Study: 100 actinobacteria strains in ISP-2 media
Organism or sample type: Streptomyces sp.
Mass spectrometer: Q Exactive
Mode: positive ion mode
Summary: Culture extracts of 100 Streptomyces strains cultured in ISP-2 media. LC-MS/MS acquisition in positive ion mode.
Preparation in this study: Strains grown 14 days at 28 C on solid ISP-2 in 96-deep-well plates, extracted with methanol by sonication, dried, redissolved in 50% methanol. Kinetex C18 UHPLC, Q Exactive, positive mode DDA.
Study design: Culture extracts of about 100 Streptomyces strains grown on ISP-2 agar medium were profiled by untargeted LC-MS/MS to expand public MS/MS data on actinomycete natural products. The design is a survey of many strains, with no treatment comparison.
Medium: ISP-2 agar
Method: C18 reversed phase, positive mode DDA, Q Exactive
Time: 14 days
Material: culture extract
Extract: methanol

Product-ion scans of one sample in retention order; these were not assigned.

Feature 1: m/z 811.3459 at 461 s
355.0619; 5 / 553.2243; 100 / 554.2274; 17 / 581.2192; 10 / 582.2232; 3 / 583.1859; 3 / 599.2299; 21 / 600.2330; 4 / 811.3464; 47

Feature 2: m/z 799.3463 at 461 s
355.0616; 4 / 541.2242; 100 / 542.2272; 17 / 556.2334; 2 / 569.2194; 9 / 583.1869; 3 / 587.2299; 23 / 588.2329; 5 / 654.2722; 2 / 781.3347; 2 / 799.3464; 48

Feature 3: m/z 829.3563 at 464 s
371.0574; 4 / 571.2351; 100 / 572.2379; 16 / 599.1823; 2 / 599.2306; 12 / 617.2407; 22 / 618.2433; 4 / 684.2831; 2 / 811.3470; 3 / 829.3569; 51

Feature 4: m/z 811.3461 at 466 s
355.0617; 2 / 356.0693; 2 / 553.2242; 100 / 554.2275; 18 / 565.1750; 2 / 581.2189; 9 / 582.2227; 2 / 583.1869; 3 / 599.2299; 21 / 600.2336; 4 / 811.3463; 46

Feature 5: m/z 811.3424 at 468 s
101.0598; 4 / 107.0859; 2 / 109.1011; 3 / 123.0416; 5 / 123.0804; 7 / 193.0840; 3 / 355.0611; 3 / 356.0705; 3 / 551.5046; 7 / 553.2243; 100 / 554.2269; 25 / 555.2400; 9 / 581.2192; 12 / 583.1861; 5 / 584.2408; 3 / 599.2309; 26 / 600.2321; 5 / 666.2700; 4 / 680.2861; 3 / 692.4628; 3 / 781.4344; 2 / 811.3461; 60

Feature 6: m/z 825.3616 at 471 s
355.0620; 4 / 565.5206; 3 / 567.2402; 100 / 568.2432; 17 / 583.1874; 3 / 595.2355; 7 / 596.2392; 2 / 613.2457; 19 / 614.2487; 4 / 680.2887; 2 / 825.3622; 47

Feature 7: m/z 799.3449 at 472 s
123.0804; 2 / 197.1286; 2 / 341.0463; 7 / 357.0409; 2 / 369.0403; 4 / 387.0518; 3 / 541.2242; 100 / 542.2274; 19 / 556.2438; 3 / 558.2487; 2 / 569.1708; 5 / 569.2198; 7 / 587.2299; 33 / 588.2318; 5 / 599.1689; 4 / 622.3043; 2 / 679.3255; 3 / 781.3334; 4 / 799.3466; 48

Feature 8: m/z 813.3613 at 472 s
355.0619; 6 / 555.2401; 100 / 556.2430; 18 / 583.1863; 4 / 583.2349; 9 / 601.2454; 21 / 602.2485; 4 / 668.2875; 2 / 795.3516; 2 / 813.3619; 52

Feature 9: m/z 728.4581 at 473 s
129.1025; 17 / 155.0818; 22 / 176.0710; 9 / 179.1182; 4 / 197.1288; 22 / 215.1396; 8 / 221.0924; 6 / 266.2484; 100 / 267.2518; 8 / 332.1615; 6 / 333.1452; 6 / 350.1714; 5 / 377.2805; 3 / 419.1818; 6 / 486.3337; 19 / 487.3378; 3 / 514.3284; 37 / 515.3317; 6 / 532.3391; 53 / 533.3425; 7 / 546.2936; 5 / 728.4611; 52

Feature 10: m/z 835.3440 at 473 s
193.0951; 1 / 219.1109; 2 / 235.1055; 2 / 237.1214; 3 / 253.1161; 1 / 258.1577; 1 / 396.0624; 1 / 407.0676; 1 / 519.1313; 1 / 533.1467; 3 / 561.1417; 2 / 566.1085; 2 / 577.2178; 1 / 605.1681; 1 / 621.2130; 1 / 623.2274; 11 / 624.2300; 2 / 635.1661; 1 / 659.2742; 1 / 817.3337; 3 / 818.3348; 1 / 835.3442; 100

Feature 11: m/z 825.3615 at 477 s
355.0619; 4 / 565.5201; 2 / 567.2401; 100 / 568.2430; 17 / 583.1859; 3 / 595.2353; 9 / 613.2454; 22 / 614.2490; 4 / 680.2888; 2 / 807.3511; 2 / 825.3620; 51

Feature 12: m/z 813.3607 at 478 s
355.0618; 5 / 555.2402; 100 / 556.2434; 15 / 583.1866; 4 / 583.2350; 10 / 601.2455; 20 / 602.2489; 4 / 668.2876; 2 / 795.3500; 3 / 813.3621; 54

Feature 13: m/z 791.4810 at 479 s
100.0759; 100 / 176.0710; 20 / 216.1237; 7 / 221.0925; 50 / 222.0765; 19 / 310.2745; 24 / 348.1561; 99 / 349.1591; 7 / 366.1666; 31 / 431.2912; 13 / 434.1927; 10 / 451.2197; 16 / 558.3549; 35 / 559.3581; 8 / 563.2714; 10 / 576.3654; 39 / 577.3685; 8 / 581.2828; 32 / 661.4183; 16 / 662.4023; 10 / 773.4711; 7 / 791.4825; 47

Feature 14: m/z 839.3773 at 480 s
355.0622; 5 / 581.2560; 100 / 582.2590; 17 / 583.1861; 3 / 609.2509; 9 / 627.2615; 22 / 628.2648; 4 / 694.3043; 2 / 821.3685; 2 / 839.3777; 49

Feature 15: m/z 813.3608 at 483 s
123.0420; 2 / 355.0629; 4 / 541.4036; 3 / 555.2404; 100 / 556.2432; 15 / 583.1860; 4 / 583.2365; 8 / 584.2408; 2 / 601.2458; 20 / 602.2505; 3 / 668.2909; 2 / 795.3535; 3 / 813.3621; 55

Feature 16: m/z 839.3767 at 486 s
355.0618; 6 / 581.2558; 100 / 582.2587; 18 / 583.1863; 4 / 609.2507; 9 / 610.2545; 2 / 627.2612; 23 / 628.2645; 5 / 821.3657; 3 / 839.3774; 54

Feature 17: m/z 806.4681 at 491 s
219.1107; 9 / 237.1212; 1 / 244.0581; 1 / 361.2833; 2 / 509.2007; 1 / 536.2485; 1 / 562.3267; 1 / 566.2595; 3 / 580.3367; 10 / 581.3400; 2 / 610.3473; 18 / 611.3503; 3 / 776.4579; 25 / 777.4615; 6 / 806.4689; 100

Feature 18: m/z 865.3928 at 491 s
355.0621; 5 / 583.1868; 4 / 607.2715; 100 / 608.2743; 20 / 635.2668; 8 / 653.2769; 21 / 654.2803; 5 / 847.3814; 3 / 865.3932; 48

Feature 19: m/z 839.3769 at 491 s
355.0623; 4 / 578.2697; 8 / 579.2736; 5 / 579.5350; 3 / 581.2554; 100 / 582.2575; 19 / 583.1853; 3 / 595.2703; 3 / 596.2756; 11 / 597.2794; 3 / 598.2786; 9 / 609.2491; 9 / 624.2732; 9 / 625.2761; 4 / 626.2768; 2 / 627.2613; 25 / 628.2643; 5 / 809.3699; 2 / 821.3710; 4 / 839.3775; 49

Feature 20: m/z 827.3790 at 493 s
123.0419; 2 / 197.1290; 2 / 341.0465; 7 / 369.0412; 3 / 387.0522; 3 / 566.2667; 3 / 566.5250; 2 / 568.2632; 2 / 569.1728; 6 / 569.2559; 100 / 570.2589; 17 / 597.2511; 8 / 599.1697; 4 / 615.2614; 35 / 616.2654; 7 / 632.3286; 2 / 707.3578; 2 / 809.3674; 5 / 827.3776; 59

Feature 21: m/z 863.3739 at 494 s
151.0846; 1 / 219.1108; 2 / 235.1057; 1 / 237.1214; 3 / 253.1166; 1 / 309.0514; 1 / 396.0627; 1 / 407.0673; 1 / 519.1304; 1 / 533.1467; 3 / 561.1415; 2 / 566.1085; 2 / 605.1692; 1 / 605.2520; 1 / 607.1458; 1 / 635.1671; 1 / 649.2425; 1 / 651.2587; 11 / 652.2625; 2 / 845.3647; 3 / 846.3671; 1 / 863.3752; 100

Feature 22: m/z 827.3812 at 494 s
341.0457; 5 / 358.0699; 3 / 369.0412; 3 / 566.2673; 10 / 567.2725; 9 / 569.1704; 5 / 569.2559; 100 / 570.2587; 14 / 583.2709; 10 / 584.2739; 24 / 585.2772; 9 / 586.2795; 15 / 597.2483; 6 / 599.1688; 4 / 612.2731; 14 / 613.2750; 7 / 615.2614; 32 / 616.2649; 6 / 630.2776; 4 / 682.3054; 4 / 707.3577; 3 / 827.3770; 68

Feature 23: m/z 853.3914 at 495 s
355.0621; 5 / 583.1860; 4 / 593.5510; 4 / 595.2714; 100 / 596.2744; 18 / 623.2668; 8 / 641.2769; 21 / 642.2796; 4 / 835.3810; 2 / 853.3929; 52

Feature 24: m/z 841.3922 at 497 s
355.0620; 5 / 583.1887; 4 / 583.2715; 100 / 584.2745; 17 / 611.2664; 9 / 629.2770; 22 / 630.2798; 3 / 696.3201; 2 / 823.3818; 3 / 841.3934; 56

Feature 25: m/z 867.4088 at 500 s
355.0619; 6 / 583.1860; 5 / 609.2874; 100 / 610.2902; 21 / 637.2822; 9 / 638.2848; 2 / 655.2928; 21 / 656.2957; 5 / 722.3347; 3 / 849.3979; 3 / 867.4091; 54

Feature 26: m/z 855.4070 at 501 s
123.0418; 5 / 181.0847; 2 / 197.1288; 2 / 354.0539; 2 / 355.0621; 7 / 383.0573; 3 / 565.1761; 2 / 583.1871; 4 / 583.2724; 5 / 594.5549; 6 / 595.2736; 4 / 595.5599; 3 / 596.2727; 10 / 597.2870; 100 / 598.2909; 22 / 625.2842; 7 / 642.2820; 3 / 643.2924; 19 / 644.2945; 4 / 825.4032; 2 / 837.3948; 3 / 855.4081; 64

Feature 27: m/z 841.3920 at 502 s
123.0416; 3 / 355.0628; 5 / 582.2614; 2 / 583.1904; 3 / 583.2713; 100 / 584.2750; 16 / 611.2657; 7 / 629.2766; 20 / 630.2814; 3 / 696.3206; 3 / 823.3782; 3 / 841.3931; 49

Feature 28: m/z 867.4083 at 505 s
123.0418; 3 / 355.0623; 6 / 583.1851; 3 / 609.2872; 100 / 610.2902; 23 / 637.2819; 8 / 655.2925; 26 / 656.2950; 6 / 867.4086; 52

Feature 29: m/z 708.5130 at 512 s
101.0600; 2 / 123.0419; 3 / 123.0807; 3 / 439.2048; 6 / 447.3583; 3 / 495.2672; 67 / 496.2709; 11 / 551.2852; 2 / 551.3297; 100 / 552.3327; 17 / 567.4995; 24 / 568.5025; 5 / 607.3926; 60 / 608.3959; 16 / 663.4544; 11

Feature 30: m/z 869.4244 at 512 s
355.0621; 6 / 583.1867; 5 / 611.3030; 100 / 612.3056; 19 / 639.2983; 9 / 640.3000; 2 / 657.3083; 23 / 658.3116; 4 / 851.4138; 2 / 869.4241; 65

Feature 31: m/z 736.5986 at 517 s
113.0598; 3 / 123.0807; 4 / 132.1021; 8 / 199.1808; 29 / 200.1650; 11 / 227.1759; 28 / 245.1866; 100 / 246.1891; 6 / 315.3606; 4 / 315.3780; 3 / 419.3641; 29 / 420.3673; 3 / 427.2918; 4 / 447.3591; 93 / 448.3619; 14 / 464.3849; 9 / 465.3681; 12 / 532.4472; 8 / 578.4525; 6 / 581.5152; 19 / 582.5167; 5 / 594.5578; 4

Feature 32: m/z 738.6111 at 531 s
109.0651; 4 / 123.9418; 3 / 132.1022; 8 / 145.1441; 5 / 199.1807; 26 / 200.1649; 12 / 227.1756; 21 / 245.1864; 100 / 246.1899; 7 / 296.0543; 5 / 310.0607; 4 / 311.2567; 4 / 396.9337; 4 / 421.3521; 5 / 421.3785; 19 / 427.2924; 6 / 449.3746; 89 / 450.3787; 18 / 466.4012; 10 / 467.3851; 13 / 534.4633; 9 / 580.4705; 9

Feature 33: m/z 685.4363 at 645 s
120.9664; 3 / 121.0626; 3 / 123.0418; 18 / 132.9874; 4 / 137.0574; 6 / 158.9644; 6 / 164.0086; 15 / 181.0840; 6 / 195.0994; 5 / 197.0787; 5 / 209.0785; 5 / 211.0945; 4 / 226.9519; 14 / 237.1104; 4 / 253.1051; 4 / 255.1203; 4 / 267.1211; 3 / 325.1634; 3 / 523.4719; 12 / 537.4881; 3 / 545.4553; 16 / 685.4369; 100

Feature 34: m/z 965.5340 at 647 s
158.9643; 6 / 226.9518; 17 / 240.9674; 5 / 268.9799; 2 / 286.9908; 100 / 287.9943; 4 / 305.0013; 4 / 308.9727; 13 / 328.0169; 4 / 352.8980; 2 / 362.9270; 6 / 778.5326; 2 / 896.5308; 4 / 897.5452; 79 / 898.5482; 21
